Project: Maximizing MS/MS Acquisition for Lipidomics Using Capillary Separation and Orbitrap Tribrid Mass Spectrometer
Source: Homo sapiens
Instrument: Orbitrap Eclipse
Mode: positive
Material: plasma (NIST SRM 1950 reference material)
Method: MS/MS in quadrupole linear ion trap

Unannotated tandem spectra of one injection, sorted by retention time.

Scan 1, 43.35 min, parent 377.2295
336.0760 <1.000>;
102.0940 <0.799>;
105.1181 <0.209>;
335.1450 <0.183>;
262.0311 <0.120>;
95.0830 <0.107>;
178.9940 <0.099>;
272.9950 <0.097>;
59.9570 <0.092>;
100.0751 <0.084>;
361.0191 <0.081>;
85.1120 <0.080>;
185.0191 <0.076>;
334.1530 <0.076>;
278.2590 <0.069>;
361.7581 <0.069>;
352.1110 <0.062>;
317.9240 <0.059>

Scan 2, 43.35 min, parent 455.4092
231.1610 <1.000>;
437.3410 <0.695>;
371.8430 <0.526>;
71.0270 <0.495>;
83.0920 <0.414>;
357.8801 <0.377>;
56.9050 <0.354>;
230.8100 <0.347>;
385.8911 <0.334>;
167.0571 <0.309>;
122.9620 <0.289>;
213.1430 <0.251>;
80.9200 <0.247>;
354.7491 <0.234>;
356.0061 <0.232>;
149.1820 <0.209>;
164.8911 <0.202>;
438.1110 <0.189>

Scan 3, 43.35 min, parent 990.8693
132.1110 <1.000>;
90.0040 <0.965>;
109.0360 <0.339>;
103.8500 <0.176>;
437.9460 <0.150>;
963.8330 <0.145>;
704.0170 <0.136>;
573.6460 <0.129>;
603.1970 <0.126>;
876.6780 <0.125>;
96.9481 <0.103>;
424.8441 <0.102>;
623.9170 <0.101>;
889.3430 <0.101>;
884.5750 <0.099>;
905.6301 <0.099>;
340.9150 <0.099>;
734.5641 <0.093>

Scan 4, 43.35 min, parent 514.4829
88.0090 <1.000>;
399.8150 <0.152>;
385.7701 <0.149>;
89.0270 <0.124>;
357.6960 <0.102>;
371.8240 <0.098>;
421.0870 <0.098>;
399.4361 <0.091>;
400.8690 <0.064>;
497.3960 <0.049>;
427.9160 <0.047>;
459.3461 <0.037>;
81.0731 <0.035>;
255.1600 <0.034>;
386.6960 <0.034>;
358.1081 <0.033>;
387.1781 <0.032>;
402.9951 <0.031>

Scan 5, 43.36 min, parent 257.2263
57.0270 <1.000>;
147.0220 <0.630>;
109.0730 <0.571>;
80.9861 <0.483>;
71.0080 <0.385>;
69.0370 <0.383>;
161.0220 <0.358>;
133.0771 <0.330>;
54.9601 <0.312>;
135.1060 <0.275>;
95.0480 <0.267>;
200.9941 <0.251>;
121.1310 <0.237>;
173.1530 <0.229>;
229.1010 <0.221>;
182.9661 <0.204>;
187.1771 <0.200>;
145.0640 <0.194>

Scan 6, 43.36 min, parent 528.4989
183.9991 <1.000>;
104.0810 <0.823>;
511.4420 <0.327>;
123.0751 <0.082>;
80.9590 <0.057>;
233.2800 <0.038>;
202.1410 <0.036>;
277.1610 <0.029>;
409.7280 <0.029>;
511.0531 <0.028>;
97.1230 <0.026>;
403.8470 <0.026>;
417.1480 <0.025>;
145.1260 <0.024>;
95.0490 <0.024>;
469.5110 <0.023>;
511.9140 <0.023>;
88.0590 <0.023>

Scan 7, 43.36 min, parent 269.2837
99.0480 <1.000>;
54.9311 <0.270>;
56.9550 <0.071>;
69.0570 <0.046>;
81.0420 <0.034>;
83.0931 <0.034>;
111.1190 <0.023>;
142.0610 <0.022>;
95.1340 <0.021>;
109.1150 <0.018>;
223.2150 <0.018>;
78.9961 <0.018>;
124.9981 <0.017>;
123.1190 <0.016>;
85.0250 <0.015>;
195.1021 <0.015>;
153.0241 <0.014>;
227.2010 <0.014>

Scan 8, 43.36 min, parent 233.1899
56.9870 <1.000>;
215.0990 <0.572>;
177.1110 <0.545>;
135.0331 <0.429>;
95.0480 <0.397>;
69.0180 <0.347>;
191.1851 <0.347>;
59.0070 <0.332>;
107.0170 <0.321>;
205.1251 <0.293>;
190.8590 <0.258>;
187.2191 <0.237>;
163.0930 <0.234>;
148.9870 <0.233>;
178.0771 <0.221>;
159.1230 <0.212>;
83.0250 <0.204>;
109.0640 <0.195>

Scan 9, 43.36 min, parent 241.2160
83.1020 <1.000>;
56.9530 <0.996>;
223.0850 <0.821>;
54.9660 <0.728>;
71.0040 <0.611>;
68.9480 <0.597>;
185.0500 <0.462>;
95.0890 <0.448>;
213.1760 <0.421>;
91.0660 <0.392>;
109.0690 <0.371>;
125.1101 <0.358>;
92.9860 <0.339>;
81.0080 <0.317>;
105.0120 <0.311>;
156.9520 <0.295>;
114.0741 <0.274>;
145.0160 <0.265>

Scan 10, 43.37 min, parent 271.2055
228.8871 <1.000>;
57.0000 <0.908>;
94.9820 <0.671>;
109.1131 <0.654>;
211.0890 <0.633>;
68.9230 <0.605>;
81.0180 <0.604>;
142.0510 <0.590>;
87.9950 <0.552>;
130.0540 <0.509>;
71.0810 <0.503>;
201.1200 <0.436>;
111.1141 <0.431>;
99.0030 <0.428>;
160.9320 <0.407>;
229.2780 <0.389>;
147.0050 <0.383>;
169.0261 <0.369>

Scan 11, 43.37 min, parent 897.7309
602.4611 <1.000>;
600.5181 <0.812>;
578.4920 <0.440>;
95.1270 <0.391>;
599.5780 <0.307>;
577.5640 <0.303>;
601.4320 <0.257>;
604.5350 <0.253>;
602.8600 <0.224>;
109.1430 <0.219>;
80.9851 <0.211>;
601.7850 <0.179>;
705.4830 <0.172>;
263.0321 <0.166>;
576.5100 <0.162>;
107.1280 <0.160>;
203.2261 <0.138>;
626.7890 <0.138>

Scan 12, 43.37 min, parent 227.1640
54.9740 <1.000>;
83.0530 <0.467>;
72.9351 <0.159>;
100.1340 <0.080>;
209.0800 <0.052>;
57.0080 <0.038>;
121.0271 <0.037>;
69.0730 <0.037>;
95.0631 <0.030>;
109.0760 <0.027>;
97.1080 <0.021>;
107.1110 <0.020>;
111.0561 <0.018>;
79.0221 <0.017>;
135.1110 <0.017>;
120.1291 <0.016>;
99.0040 <0.016>;
108.1320 <0.015>

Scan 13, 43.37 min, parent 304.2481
111.0400 <1.000>;
112.9860 <0.159>;
99.0091 <0.095>;
56.9681 <0.044>;
117.1330 <0.043>;
81.0131 <0.034>;
143.1620 <0.033>;
287.0030 <0.033>;
168.9190 <0.031>;
55.0261 <0.030>;
70.9390 <0.026>;
215.0420 <0.025>;
224.9270 <0.024>;
95.0481 <0.021>;
286.0950 <0.019>;
258.0170 <0.019>;
162.9530 <0.018>;
74.0771 <0.016>

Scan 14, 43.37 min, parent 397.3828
357.7210 <1.000>;
199.1320 <0.608>;
372.0380 <0.577>;
56.9780 <0.517>;
111.1161 <0.418>;
101.0400 <0.392>;
71.0780 <0.344>;
129.0211 <0.337>;
299.1780 <0.274>;
55.0430 <0.218>;
355.8250 <0.207>;
213.0410 <0.174>;
147.0131 <0.170>;
99.0530 <0.119>;
357.0681 <0.107>;
142.9620 <0.091>;
124.9250 <0.085>;
58.8930 <0.078>

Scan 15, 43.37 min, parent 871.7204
598.3210 <1.000>;
576.4420 <0.776>;
574.7950 <0.602>;
599.5441 <0.599>;
574.3400 <0.533>;
184.0520 <0.499>;
238.9710 <0.487>;
597.4861 <0.484>;
95.1170 <0.465>;
517.4670 <0.444>;
573.3640 <0.444>;
551.5350 <0.410>;
277.0010 <0.402>;
137.1281 <0.383>;
301.1131 <0.381>;
345.2840 <0.376>;
786.5070 <0.372>;
176.9770 <0.359>

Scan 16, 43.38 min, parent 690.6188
147.0620 <1.000>;
161.0771 <0.963>;
184.0361 <0.625>;
175.1350 <0.602>;
189.0800 <0.546>;
135.0340 <0.527>;
690.6220 <0.521>;
243.1490 <0.472>;
203.1141 <0.437>;
369.1120 <0.432>;
259.2550 <0.421>;
81.0500 <0.407>;
370.0890 <0.390>;
257.2901 <0.389>;
149.1031 <0.384>;
111.0830 <0.381>;
233.2070 <0.350>;
94.9770 <0.270>

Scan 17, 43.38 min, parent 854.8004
580.6390 <1.000>;
579.5320 <0.655>;
581.5411 <0.573>;
554.4871 <0.564>;
553.4841 <0.458>;
184.0840 <0.432>;
555.4841 <0.396>;
552.5311 <0.212>;
581.1821 <0.145>;
95.0011 <0.136>;
109.0880 <0.134>;
578.6000 <0.112>;
580.2350 <0.107>;
222.2221 <0.097>;
81.0051 <0.087>;
554.8541 <0.086>;
97.0790 <0.081>;
266.2291 <0.077>

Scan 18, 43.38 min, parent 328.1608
239.0370 <1.000>;
221.0150 <0.878>;
99.0010 <0.313>;
225.0450 <0.288>;
73.0171 <0.150>;
57.0350 <0.146>;
227.1231 <0.085>;
111.1141 <0.077>;
238.2930 <0.074>;
68.9430 <0.051>;
154.1281 <0.051>;
91.0811 <0.051>;
230.0390 <0.049>;
240.0100 <0.043>;
161.0180 <0.041>;
233.8660 <0.040>;
83.0311 <0.037>;
174.9400 <0.037>

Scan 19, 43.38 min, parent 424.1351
99.0250 <1.000>;
353.7500 <0.217>;
354.0710 <0.114>;
89.0251 <0.104>;
355.3981 <0.071>;
71.0230 <0.069>;
351.9070 <0.067>;
381.6880 <0.060>;
239.0590 <0.053>;
102.0480 <0.052>;
353.2830 <0.050>;
406.3350 <0.046>;
121.0861 <0.045>;
356.9810 <0.044>;
250.1841 <0.042>;
56.9410 <0.039>;
144.1661 <0.038>;
397.7680 <0.036>

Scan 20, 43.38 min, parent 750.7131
88.0600 <1.000>;
102.0940 <0.878>;
361.2191 <0.859>;
626.4450 <0.361>;
387.3210 <0.304>;
73.9231 <0.281>;
390.2410 <0.256>;
626.7550 <0.252>;
81.0360 <0.225>;
175.2261 <0.166>;
135.1320 <0.161>;
184.0540 <0.159>;
364.2791 <0.156>;
79.0850 <0.139>;
672.8960 <0.131>;
627.9300 <0.131>;
411.4241 <0.119>;
95.9420 <0.118>

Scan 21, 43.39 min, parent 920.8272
88.0900 <1.000>;
835.7380 <0.133>;
652.6410 <0.092>;
776.6860 <0.090>;
575.6180 <0.069>;
621.3310 <0.066>;
486.4241 <0.066>;
604.5100 <0.054>;
647.5941 <0.039>;
514.3521 <0.037>;
577.5420 <0.035>;
432.1221 <0.033>;
184.0260 <0.030>;
80.9120 <0.030>;
782.4761 <0.030>;
844.2990 <0.029>;
175.9780 <0.028>;
570.4401 <0.028>

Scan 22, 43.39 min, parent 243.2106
56.9860 <1.000>;
147.0111 <0.799>;
95.0610 <0.661>;
109.0510 <0.658>;
54.9430 <0.583>;
187.0720 <0.574>;
159.0021 <0.447>;
113.0680 <0.431>;
102.1171 <0.415>;
81.0890 <0.407>;
133.0490 <0.404>;
97.0181 <0.401>;
105.0520 <0.399>;
68.9540 <0.337>;
145.0680 <0.331>;
106.9590 <0.323>;
92.9720 <0.309>;
70.9651 <0.296>

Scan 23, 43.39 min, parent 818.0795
184.0410 <1.000>;
184.9991 <0.221>;
553.0510 <0.125>;
186.2011 <0.117>;
449.1390 <0.097>;
86.0170 <0.093>;
521.8900 <0.080>;
264.2000 <0.063>;
765.0750 <0.060>;
475.0730 <0.057>;
561.4030 <0.055>;
468.8081 <0.053>;
298.9450 <0.053>;
758.4590 <0.049>;
438.7920 <0.046>;
441.7910 <0.044>;
544.5180 <0.042>;
695.4460 <0.041>

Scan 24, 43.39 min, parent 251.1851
235.1131 <1.000>;
58.9650 <0.750>;
56.9691 <0.724>;
196.0860 <0.625>;
234.1661 <0.457>;
100.9960 <0.304>;
150.0721 <0.263>;
224.2050 <0.233>;
59.9450 <0.222>;
121.0601 <0.157>;
149.0540 <0.149>;
54.9570 <0.136>;
210.1920 <0.124>;
176.0981 <0.099>;
223.8800 <0.097>;
163.9751 <0.095>;
99.0761 <0.087>;
191.0811 <0.086>

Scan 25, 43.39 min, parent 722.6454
74.0710 <1.000>;
184.0330 <0.233>;
598.6130 <0.204>;
470.1471 <0.176>;
146.9811 <0.176>;
607.4250 <0.172>;
549.0050 <0.124>;
676.6560 <0.093>;
622.5060 <0.091>;
333.2360 <0.086>;
704.5970 <0.084>;
588.3850 <0.070>;
394.4380 <0.067>;
413.2171 <0.065>;
185.1681 <0.065>;
223.9691 <0.060>;
279.1390 <0.058>;
402.8951 <0.056>

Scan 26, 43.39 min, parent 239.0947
222.0470 <1.000>;
73.0310 <0.490>;
91.0841 <0.458>;
92.0131 <0.314>;
180.0680 <0.240>;
89.0721 <0.231>;
158.1121 <0.225>;
56.9180 <0.196>;
59.0040 <0.173>;
74.0500 <0.166>;
108.9260 <0.160>;
133.0660 <0.152>;
134.0310 <0.151>;
104.9840 <0.141>;
81.0640 <0.130>;
106.0860 <0.119>;
121.0361 <0.117>;
99.1341 <0.113>

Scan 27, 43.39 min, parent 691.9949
549.9760 <1.000>;
507.8921 <0.699>;
522.9750 <0.692>;
631.9020 <0.488>;
465.9370 <0.456>;
370.2420 <0.435>;
381.8300 <0.397>;
369.3870 <0.341>;
508.9360 <0.301>;
423.8030 <0.292>;
582.0050 <0.246>;
551.1841 <0.240>;
382.8630 <0.206>;
438.9871 <0.204>;
550.4951 <0.195>;
425.0280 <0.172>;
397.4311 <0.168>;
368.9410 <0.167>

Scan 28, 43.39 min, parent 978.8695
943.9570 <1.000>;
629.4481 <0.966>;
603.6581 <0.880>;
679.4620 <0.875>;
925.8640 <0.826>;
677.5521 <0.741>;
966.5001 <0.720>;
81.0621 <0.709>;
751.4740 <0.695>;
396.9970 <0.625>;
245.0881 <0.606>;
495.1740 <0.592>;
339.1380 <0.578>;
146.9081 <0.561>;
655.6260 <0.544>;
568.5300 <0.538>;
176.9880 <0.520>;
783.7021 <0.501>

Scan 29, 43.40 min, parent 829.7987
570.6541 <1.000>;
523.5421 <0.332>;
184.1080 <0.140>;
225.2811 <0.061>;
551.5001 <0.052>;
95.1190 <0.049>;
81.1060 <0.038>;
272.1460 <0.033>;
573.3900 <0.027>;
135.1560 <0.025>;
85.0860 <0.024>;
299.1001 <0.016>;
125.1280 <0.016>;
71.0031 <0.016>;
109.0490 <0.015>;
569.4920 <0.015>;
570.0790 <0.013>;
86.1110 <0.013>

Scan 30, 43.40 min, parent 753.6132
184.1261 <1.000>;
185.1170 <0.255>;
186.0400 <0.128>;
570.7410 <0.099>;
86.0710 <0.029>;
550.9371 <0.024>;
124.9970 <0.018>;
466.8860 <0.015>;
572.5851 <0.012>;
440.7450 <0.010>

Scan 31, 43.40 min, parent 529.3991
184.0410 <1.000>;
104.0910 <0.536>;
511.4601 <0.182>;
86.0310 <0.052>;
68.9650 <0.041>;
95.0370 <0.038>;
85.0890 <0.033>;
109.0860 <0.027>;
123.0960 <0.026>;
111.1260 <0.024>;
120.9960 <0.024>;
511.0740 <0.023>;
81.0951 <0.023>;
258.2921 <0.022>;
71.0070 <0.021>;
467.4491 <0.020>;
403.2910 <0.019>;
66.9631 <0.019>

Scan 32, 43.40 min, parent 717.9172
512.9050 <1.000>;
470.7840 <0.839>;
428.8220 <0.775>;
386.7321 <0.773>;
580.9111 <0.683>;
607.9620 <0.611>;
545.0050 <0.484>;
184.0670 <0.424>;
385.7850 <0.384>;
485.7750 <0.352>;
443.7920 <0.331>;
400.7270 <0.310>;
517.0031 <0.306>;
512.0430 <0.289>;
358.7170 <0.265>;
538.8450 <0.256>;
523.7711 <0.249>;
469.8441 <0.236>

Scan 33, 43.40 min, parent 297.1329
227.0370 <1.000>;
225.0291 <0.355>;
73.0101 <0.287>;
91.0750 <0.238>;
54.9501 <0.226>;
56.9881 <0.216>;
228.9901 <0.167>;
283.0030 <0.167>;
281.0121 <0.132>;
81.0760 <0.126>;
226.2640 <0.123>;
225.9250 <0.117>;
68.9591 <0.090>;
97.1040 <0.090>;
83.0540 <0.080>;
92.9800 <0.074>;
74.9721 <0.067>;
85.1071 <0.067>

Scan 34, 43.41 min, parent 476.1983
142.0530 <1.000>;
298.1890 <0.407>;
372.0131 <0.402>;
301.0100 <0.367>;
227.0530 <0.320>;
239.9971 <0.293>;
149.0190 <0.284>;
228.0290 <0.233>;
223.1210 <0.208>;
169.0000 <0.207>;
240.9920 <0.199>;
226.0410 <0.178>;
222.0790 <0.169>;
225.0070 <0.168>;
223.9630 <0.168>;
239.1170 <0.156>;
241.9211 <0.153>;
123.1650 <0.148>

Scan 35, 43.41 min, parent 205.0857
177.8660 <1.000>;
150.0630 <0.897>;
119.0710 <0.430>;
160.1520 <0.421>;
146.1610 <0.390>;
164.9410 <0.386>;
123.9970 <0.375>;
164.1070 <0.356>;
119.9680 <0.341>;
81.0431 <0.334>;
54.9360 <0.298>;
68.9970 <0.281>;
108.0380 <0.267>;
133.0820 <0.260>;
115.0581 <0.254>;
149.0740 <0.251>;
83.9841 <0.240>;
95.9970 <0.234>

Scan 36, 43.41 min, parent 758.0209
184.0871 <1.000>;
298.9670 <0.346>;
358.9550 <0.147>;
510.8890 <0.111>;
468.8550 <0.100>;
356.7940 <0.097>;
429.0480 <0.096>;
414.8430 <0.094>;
552.8800 <0.082>;
384.9140 <0.073>;
355.0060 <0.066>;
149.0320 <0.065>;
525.9971 <0.064>;
415.1490 <0.058>;
426.9101 <0.056>;
86.0820 <0.051>;
225.0670 <0.043>;
280.9881 <0.042>

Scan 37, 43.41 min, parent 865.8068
780.6110 <1.000>;
597.4630 <0.664>;
577.4171 <0.603>;
146.9700 <0.583>;
577.9940 <0.416>;
569.4971 <0.415>;
781.1370 <0.406>;
265.0911 <0.381>;
581.6190 <0.363>;
592.4971 <0.353>;
591.3770 <0.352>;
183.9270 <0.345>;
81.0440 <0.341>;
583.6041 <0.302>;
809.6600 <0.299>;
630.8540 <0.296>;
565.3830 <0.286>;
605.4880 <0.281>

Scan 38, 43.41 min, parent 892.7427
339.1270 <1.000>;
591.6670 <0.407>;
340.9940 <0.268>;
591.3550 <0.264>;
577.5880 <0.256>;
807.5441 <0.243>;
593.4890 <0.217>;
355.0170 <0.164>;
135.0861 <0.142>;
610.5730 <0.139>;
310.9531 <0.136>;
624.4240 <0.114>;
81.0600 <0.114>;
94.9671 <0.109>;
609.9620 <0.108>;
826.2610 <0.105>;
749.3541 <0.101>;
325.0200 <0.097>

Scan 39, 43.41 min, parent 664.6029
496.3390 <1.000>;
552.3370 <0.604>;
608.4830 <0.424>;
540.9250 <0.321>;
495.2880 <0.302>;
513.9000 <0.238>;
622.8051 <0.215>;
456.7501 <0.201>;
498.8151 <0.191>;
369.4050 <0.181>;
551.3060 <0.162>;
414.7610 <0.148>;
471.8190 <0.146>;
440.1320 <0.138>;
439.1700 <0.090>;
429.6801 <0.084>;
552.8101 <0.066>;
386.7420 <0.062>

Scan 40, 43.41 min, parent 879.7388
579.5991 <1.000>;
580.5801 <0.776>;
578.6310 <0.542>;
605.6030 <0.526>;
606.5850 <0.486>;
604.6060 <0.238>;
577.7040 <0.124>;
95.1320 <0.118>;
266.2891 <0.086>;
81.1161 <0.082>;
265.2791 <0.065>;
109.1421 <0.062>;
135.1190 <0.050>;
121.1531 <0.048>;
603.6000 <0.047>;
111.1200 <0.039>;
267.3060 <0.038>;
85.1151 <0.035>

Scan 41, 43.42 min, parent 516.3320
119.1130 <1.000>;
355.1581 <0.480>;
415.1130 <0.362>;
85.0471 <0.357>;
88.0660 <0.355>;
327.1820 <0.352>;
89.1001 <0.171>;
135.1550 <0.150>;
80.9811 <0.099>;
386.4510 <0.096>;
299.0380 <0.083>;
78.8730 <0.075>;
443.4600 <0.075>;
137.1321 <0.071>;
254.9320 <0.063>;
275.9690 <0.060>;
472.2821 <0.058>;
486.2321 <0.056>

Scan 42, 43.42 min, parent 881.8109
599.6140 <1.000>;
577.5811 <0.742>;
625.5940 <0.632>;
603.6320 <0.390>;
265.2711 <0.093>;
95.0770 <0.087>;
581.6151 <0.060>;
81.0911 <0.055>;
580.5831 <0.053>;
83.0090 <0.051>;
109.0460 <0.050>;
135.1761 <0.047>;
121.1460 <0.042>;
607.5931 <0.038>;
239.2260 <0.033>;
579.5630 <0.032>

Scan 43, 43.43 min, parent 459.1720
300.0050 <1.000>;
224.9980 <0.765>;
167.0200 <0.680>;
240.0081 <0.593>;
225.9870 <0.556>;
149.0100 <0.532>;
222.0550 <0.524>;
239.1720 <0.479>;
299.0120 <0.477>;
383.3270 <0.425>;
159.0461 <0.387>;
91.0430 <0.347>;
221.0881 <0.337>;
168.0641 <0.225>;
149.9570 <0.208>;
370.0710 <0.172>;
295.0180 <0.172>;
295.9890 <0.139>

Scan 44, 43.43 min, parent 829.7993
184.0500 <1.000>;
572.6560 <0.892>;
571.6530 <0.542>;
354.7371 <0.281>;
185.1231 <0.244>;
571.9940 <0.170>;
648.5340 <0.167>;
574.5621 <0.164>;
86.0410 <0.155>;
524.6000 <0.133>;
552.4410 <0.125>;
525.4391 <0.115>;
284.9740 <0.104>;
772.6480 <0.100>;
429.3990 <0.093>;
355.2470 <0.091>;
299.3070 <0.090>;
570.4840 <0.081>

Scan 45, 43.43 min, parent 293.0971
101.0040 <1.000>;
123.0731 <0.924>;
148.9430 <0.195>;
56.9941 <0.143>;
197.0631 <0.127>;
58.9520 <0.109>;
251.0810 <0.075>;
109.0540 <0.071>;
121.1620 <0.060>;
145.0360 <0.056>;
83.1050 <0.054>;
70.9930 <0.054>;
81.0500 <0.052>;
69.0820 <0.049>;
235.2070 <0.046>;
99.0621 <0.045>;
137.0461 <0.044>;
275.2180 <0.043>

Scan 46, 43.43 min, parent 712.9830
509.9210 <1.000>;
425.8351 <0.997>;
383.7690 <0.575>;
605.0150 <0.492>;
577.9421 <0.481>;
467.7890 <0.387>;
590.8920 <0.332>;
541.9551 <0.290>;
398.7570 <0.267>;
513.9360 <0.260>;
399.8480 <0.250>;
440.8030 <0.233>;
562.8760 <0.210>;
424.9580 <0.210>;
355.9190 <0.159>;
382.6941 <0.119>;
483.0390 <0.117>;
564.0270 <0.104>

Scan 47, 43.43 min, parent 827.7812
553.5180 <1.000>;
554.5361 <0.666>;
184.0780 <0.524>;
552.5670 <0.405>;
339.1281 <0.266>;
582.5900 <0.073>;
341.0920 <0.068>;
95.0540 <0.061>;
240.1850 <0.049>;
525.4031 <0.046>;
83.0390 <0.044>;
551.5420 <0.043>;
239.2730 <0.041>;
85.0810 <0.041>;
97.1080 <0.035>;
86.1110 <0.032>;
355.1900 <0.030>;
71.0330 <0.028>

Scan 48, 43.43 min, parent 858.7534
339.0240 <1.000>;
184.0770 <0.770>;
601.5800 <0.507>;
580.4120 <0.397>;
340.3170 <0.388>;
592.3491 <0.349>;
339.9960 <0.291>;
554.6060 <0.244>;
602.6430 <0.240>;
339.3660 <0.220>;
579.5291 <0.204>;
575.6000 <0.192>;
123.0580 <0.183>;
675.6421 <0.178>;
576.5310 <0.177>;
571.6950 <0.166>;
581.1780 <0.157>;
551.6421 <0.153>

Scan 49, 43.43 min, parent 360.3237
99.0340 <1.000>;
100.0800 <0.366>;
270.0511 <0.141>;
341.2210 <0.135>;
57.0050 <0.099>;
54.8970 <0.097>;
90.9460 <0.093>;
71.0890 <0.090>;
80.9630 <0.078>;
72.9811 <0.066>;
177.1090 <0.060>;
123.0861 <0.058>;
269.1560 <0.046>;
85.0860 <0.044>;
109.0540 <0.039>;
83.0190 <0.036>;
207.0850 <0.034>;
96.8950 <0.033>

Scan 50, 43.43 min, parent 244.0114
162.8671 <1.000>;
160.8770 <0.858>;
54.9560 <0.834>;
99.0150 <0.826>;
145.0420 <0.786>;
83.1030 <0.696>;
119.0140 <0.647>;
216.9630 <0.570>;
111.0780 <0.357>;
121.0940 <0.350>;
227.0061 <0.348>;
189.0641 <0.321>;
122.9611 <0.295>;
84.0741 <0.271>;
56.9960 <0.271>;
69.0321 <0.269>;
147.1740 <0.260>;
149.1950 <0.250>

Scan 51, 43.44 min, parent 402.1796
296.1190 <1.000>;
226.0380 <0.962>;
225.0231 <0.848>;
99.0861 <0.807>;
240.0211 <0.703>;
222.0891 <0.693>;
299.9850 <0.492>;
221.0730 <0.455>;
239.0291 <0.435>;
99.9840 <0.350>;
149.0411 <0.281>;
171.1120 <0.275>;
295.1270 <0.256>;
299.1510 <0.236>;
166.9590 <0.235>;
314.1170 <0.224>;
73.0440 <0.211>;
149.9960 <0.196>

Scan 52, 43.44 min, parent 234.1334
217.0961 <1.000>;
173.0820 <0.645>;
155.0900 <0.535>;
111.0091 <0.498>;
82.9700 <0.185>;
44.9040 <0.150>;
129.0251 <0.140>;
54.9300 <0.124>;
100.9820 <0.106>;
199.1241 <0.101>;
206.1200 <0.098>;
147.0830 <0.080>;
89.1240 <0.070>;
56.9720 <0.067>;
177.9940 <0.049>;
108.9780 <0.048>;
160.0631 <0.046>;
97.0151 <0.039>

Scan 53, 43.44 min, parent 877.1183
577.9720 <1.000>;
603.8580 <0.667>;
603.3550 <0.517>;
577.3540 <0.507>;
605.3940 <0.038>;
576.0610 <0.026>;
579.5380 <0.013>

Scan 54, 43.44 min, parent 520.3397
184.0031 <1.000>;
104.0570 <0.817>;
502.3451 <0.233>;
264.1760 <0.074>;
300.1400 <0.068>;
239.1901 <0.051>;
383.1511 <0.048>;
299.2201 <0.047>;
158.9410 <0.044>;
161.0791 <0.036>;
85.0871 <0.034>;
415.9660 <0.032>;
381.2961 <0.032>;
502.7330 <0.030>;
72.9291 <0.030>;
159.9941 <0.030>;
443.5251 <0.030>;
148.9531 <0.029>

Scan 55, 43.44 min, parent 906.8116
626.5911 <1.000>;
604.6270 <0.812>;
625.5690 <0.524>;
603.5001 <0.302>;
74.0240 <0.262>;
81.0611 <0.095>;
627.2141 <0.086>;
265.1320 <0.083>;
95.1040 <0.073>;
97.0610 <0.068>;
266.1331 <0.062>;
75.0090 <0.057>;
83.0520 <0.053>;
607.7090 <0.039>;
603.8671 <0.037>;
108.9561 <0.036>;
96.1230 <0.035>;
85.0360 <0.034>

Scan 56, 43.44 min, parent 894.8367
88.0450 <1.000>;
750.7900 <0.174>;
341.1830 <0.109>;
782.7630 <0.108>;
809.7280 <0.100>;
551.5040 <0.099>;
356.8740 <0.093>;
205.1960 <0.091>;
590.7601 <0.087>;
652.4661 <0.073>;
264.0270 <0.067>;
339.0170 <0.062>;
405.3150 <0.059>;
579.5591 <0.057>;
291.2991 <0.056>;
340.3481 <0.056>;
771.1561 <0.054>;
237.0210 <0.053>

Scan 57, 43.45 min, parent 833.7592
577.5681 <1.000>;
551.5760 <0.585>;
184.0930 <0.214>;
95.1230 <0.211>;
313.3260 <0.147>;
81.1171 <0.144>;
82.9921 <0.110>;
97.0920 <0.107>;
650.6110 <0.093>;
239.1740 <0.087>;
85.0640 <0.082>;
339.2300 <0.064>;
70.9400 <0.062>;
121.0740 <0.046>;
774.4711 <0.044>;
247.3120 <0.042>;
549.5760 <0.039>;
123.0480 <0.039>

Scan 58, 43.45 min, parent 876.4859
577.7270 <1.000>;
603.8900 <0.420>;
603.4290 <0.376>;
578.6740 <0.051>;
605.4240 <0.025>;
576.1790 <0.022>;
602.9761 <0.013>

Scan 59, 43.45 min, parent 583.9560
467.8030 <1.000>;
383.9070 <0.874>;
426.0390 <0.671>;
425.6580 <0.616>;
509.8820 <0.602>;
383.4311 <0.593>;
551.9131 <0.343>;
355.7100 <0.260>;
356.1030 <0.212>;
382.7470 <0.184>;
424.8841 <0.126>;
440.8080 <0.125>;
399.2770 <0.124>;
216.0600 <0.057>;
424.4790 <0.056>;
468.3600 <0.048>;
371.1420 <0.042>;
425.3210 <0.041>

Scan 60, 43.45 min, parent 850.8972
577.6440 <1.000>;
551.7360 <0.881>;
549.9200 <0.073>;
579.2040 <0.065>;
605.5950 <0.033>;
552.6400 <0.030>;
576.9641 <0.014>;
550.4431 <0.013>
